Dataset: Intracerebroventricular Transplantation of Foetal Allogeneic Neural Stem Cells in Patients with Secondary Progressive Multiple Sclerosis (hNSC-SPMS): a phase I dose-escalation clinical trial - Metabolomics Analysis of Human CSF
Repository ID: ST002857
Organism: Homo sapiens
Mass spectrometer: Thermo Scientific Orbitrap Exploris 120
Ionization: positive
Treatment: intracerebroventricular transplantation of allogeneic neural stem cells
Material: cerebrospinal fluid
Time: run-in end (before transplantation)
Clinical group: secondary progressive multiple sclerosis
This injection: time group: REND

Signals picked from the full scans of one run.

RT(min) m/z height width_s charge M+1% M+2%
3.01 297.290 1.5e5 1 - - -
3.01 496.421 1.3e5 4 1 33 -
3.01 158.096 7.4e4 23 - - -
3.01 112.018 5.9e4 4 - - -
3.01 184.986 5.4e4 7 - - -
3.01 636.149 4.0e4 6 - - -
3.02 608.877 2.5e5 7 1 14 -
3.02 338.342 1.0e5 3 - - -
3.02 135.003 9.8e4 7 - - -
3.02 410.280 4.9e4 2 - - -
3.02 651.426 4.8e4 4 - - -
3.02 672.639 4.3e4 4 - - -
3.02 457.350 7.2e5 4 1 23 5
3.02 452.395 9.7e4 4 1 26 -
3.02 354.895 4.8e4 8 - - -
3.02 619.098 2.8e5 2 1 60 35
3.02 406.953 4.0e4 7 - - -
3.03 413.324 8.1e5 4 1 24 3
3.03 408.368 1.6e5 2 1 23 -
3.04 845.113 1.9e5 4 1 70 61
3.04 775.157 1.6e5 2 - - -
3.04 841.158 8.3e4 4 - - -
3.04 426.218 2.7e5 23 1 16 -
3.04 265.253 2.6e5 2 1 19 -
3.04 455.335 2.0e5 2 1 30 -
3.04 702.214 1.9e5 11 - - -
3.04 797.183 1.9e5 2 1 62 49
3.04 364.342 8.3e4 1 - - -
3.04 842.156 7.9e4 4 1 48 -
3.04 247.242 6.9e4 1 - - -
3.04 695.097 6.4e4 3 - - -
3.04 792.228 5.5e4 3 1 68 74
3.04 329.160 5.0e4 15 - - -
3.04 482.154 4.5e4 10 - - -
3.05 369.298 7.0e5 2 1 20 -
3.05 561.413 6.4e4 2 - - -
3.05 100.112 4.9e4 9 - - -
3.05 170.096 7.9e4 20 - - -
3.06 639.102 1.8e5 1 1 51 33
3.06 618.153 9.8e4 1 1 42 -
3.06 325.271 6.2e4 3 - - -
3.06 651.105 4.2e4 2 - - -
3.06 507.066 4.0e4 1 - - -
3.06 657.112 7.9e5 1 1 45 28
3.06 523.098 5.0e5 1 1 32 24
3.06 114.074 5.0e5 2 - - -
3.06 725.099 3.9e5 2 1 54 37
3.06 685.187 1.4e5 3 1 67 41
3.06 579.106 1.3e5 2 1 55 31
3.06 613.148 1.2e5 1 - - -
3.06 861.074 1.1e5 2 1 73 44
3.06 563.074 8.0e4 2 1 50 -
3.06 475.004 7.1e4 2 - - -
3.06 546.114 6.8e4 1 - - -
3.06 567.061 6.4e4 2 - - -
3.06 375.063 5.7e4 2 2 46 -
3.06 929.062 5.5e4 2 1 66 -
3.06 793.087 5.2e4 1 1 59 -
3.06 82.053 4.4e4 3 - - -
3.06 100.076 4.1e4 14 - - -
3.06 124.087 6.2e5 1 - - -
3.06 403.233 3.9e5 24 1 24 -
3.06 87.092 2.7e5 1 - - -
3.06 840.158 1.3e5 3 - - -
3.06 101.071 1.1e5 1 - - -
3.06 764.160 7.8e4 2 1 69 47
3.06 573.147 7.4e4 2 1 39 -
3.06 711.128 7.3e4 1 1 61 44
3.06 589.429 6.7e4 1 - - -
3.06 125.071 5.8e4 1 - - -
3.06 769.116 5.7e4 2 1 61 41
3.06 101.108 5.6e4 1 - - -
3.06 706.172 4.0e4 1 - - -
3.07 644.190 4.4e5 1 1 52 32
3.07 776.157 1.1e5 3 1 60 -
3.07 671.221 4.0e4 1 - - -
3.08 705.212 4.1e4 6 - - -
3.08 545.403 5.6e4 2 1 35 -
3.10 619.098 4.3e5 2 1 53 32
3.10 745.154 2.4e5 3 1 67 48
3.10 614.143 1.6e5 2 1 50 30
3.10 835.124 1.3e5 2 1 60 49
3.10 727.144 7.7e4 2 1 73 56
3.10 762.181 7.1e4 3 1 68 44
3.10 695.097 1.3e5 2 1 50 47
3.10 501.376 9.9e4 2 - - -
3.10 624.848 4.7e4 5 - - -
3.11 799.163 6.0e5 3 1 71 50
3.11 692.835 5.9e4 5 - - -
3.11 563.428 5.0e4 1 - - -
3.11 491.371 4.2e4 2 - - -
3.11 794.207 2.4e5 3 1 71 53
3.11 387.133 2.2e5 2 1 23 18
3.11 778.212 9.2e4 3 - - -
3.11 369.122 6.2e4 2 - - -
3.11 705.477 5.3e4 1 - - -
3.11 308.295 2.3e5 1 1 20 -
3.11 457.350 1.4e5 2 1 28 -
3.11 743.175 5.1e4 3 1 68 -
3.12 98.512 2.0e5 19 - - -
